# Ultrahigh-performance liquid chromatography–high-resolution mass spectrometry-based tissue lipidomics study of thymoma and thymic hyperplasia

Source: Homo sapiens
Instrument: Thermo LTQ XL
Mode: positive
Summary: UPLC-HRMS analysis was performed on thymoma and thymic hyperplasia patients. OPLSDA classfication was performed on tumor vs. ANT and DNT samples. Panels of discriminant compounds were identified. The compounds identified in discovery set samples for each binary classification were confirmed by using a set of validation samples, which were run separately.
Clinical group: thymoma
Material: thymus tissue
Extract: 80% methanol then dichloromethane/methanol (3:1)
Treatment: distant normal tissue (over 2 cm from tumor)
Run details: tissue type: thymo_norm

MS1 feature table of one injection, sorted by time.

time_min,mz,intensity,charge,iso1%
17.20,429.342,6.0e3,-,-
17.20,869.757,6.0e3,-,-
17.22,838.787,5.0e4,1,60
17.22,918.847,3.8e4,1,63
17.22,853.817,7.3e3,-,-
17.22,157.134,6.5e3,-,-
17.22,906.758,6.2e3,-,-
17.27,905.764,1.0e4,-,-
17.27,895.772,7.3e3,-,-
17.27,100.112,6.4e3,-,-
17.28,905.752,6.6e3,-,-
17.31,958.879,2.4e4,1,90
17.31,198.271,1.7e4,-,-
17.33,909.787,5.4e4,-,-
17.33,926.764,1.9e4,1,34
17.34,100.762,2.3e4,-,-
17.34,899.746,1.4e4,1,53
17.34,103.653,1.2e4,-,-
17.34,200.141,9.8e3,-,-
17.34,339.333,6.9e3,-,-
17.34,905.803,6.3e3,-,-
17.34,860.806,6.0e3,-,-
17.36,904.777,6.9e3,1,85
17.36,905.875,6.9e3,-,-
17.36,935.801,6.9e3,1,92
17.38,853.805,4.0e4,1,28
17.38,910.790,2.8e4,1,37
17.38,925.761,2.8e4,-,-
17.38,883.773,2.7e4,1,58
17.38,906.867,1.6e4,-,-
17.39,384.334,2.3e4,-,-
17.39,429.415,1.7e4,-,-
17.39,904.802,1.1e4,-,-
17.39,878.856,8.3e3,-,-
17.39,878.788,6.8e3,-,-
17.41,385.342,9.7e3,-,-
17.42,430.376,1.9e4,-,-
17.42,200.146,9.6e3,-,-
17.44,866.817,1.5e4,1,68
17.44,384.365,1.0e4,-,-
17.44,879.797,6.3e3,-,-
17.49,893.835,1.7e4,-,-
17.49,385.343,1.2e4,-,-
17.49,385.361,7.9e3,-,-
17.52,384.337,2.5e4,-,-
17.52,200.139,9.7e3,-,-
17.55,384.312,6.1e3,-,-
17.57,852.787,6.2e3,-,-
17.59,198.274,1.2e4,-,-
17.60,907.852,5.7e4,-,-
17.60,384.331,1.2e4,-,-
17.60,200.139,7.0e3,-,-
17.62,911.803,8.4e3,-,-
17.63,880.832,3.9e4,1,62
17.63,384.324,9.9e3,-,-
17.67,384.370,1.1e4,-,-
17.67,895.850,7.9e3,-,-
17.70,167.013,6.4e3,-,-
17.72,198.276,1.2e4,-,-
17.73,920.863,1.9e4,1,59
17.73,894.848,1.0e4,-,-
17.77,121.120,1.4e4,-,-
17.77,946.877,9.5e3,1,70
17.82,908.863,2.3e4,1,68
17.83,934.880,3.1e4,1,62
17.85,960.894,2.9e4,1,70
17.90,986.911,8.4e3,1,80
17.93,429.379,9.6e3,-,-
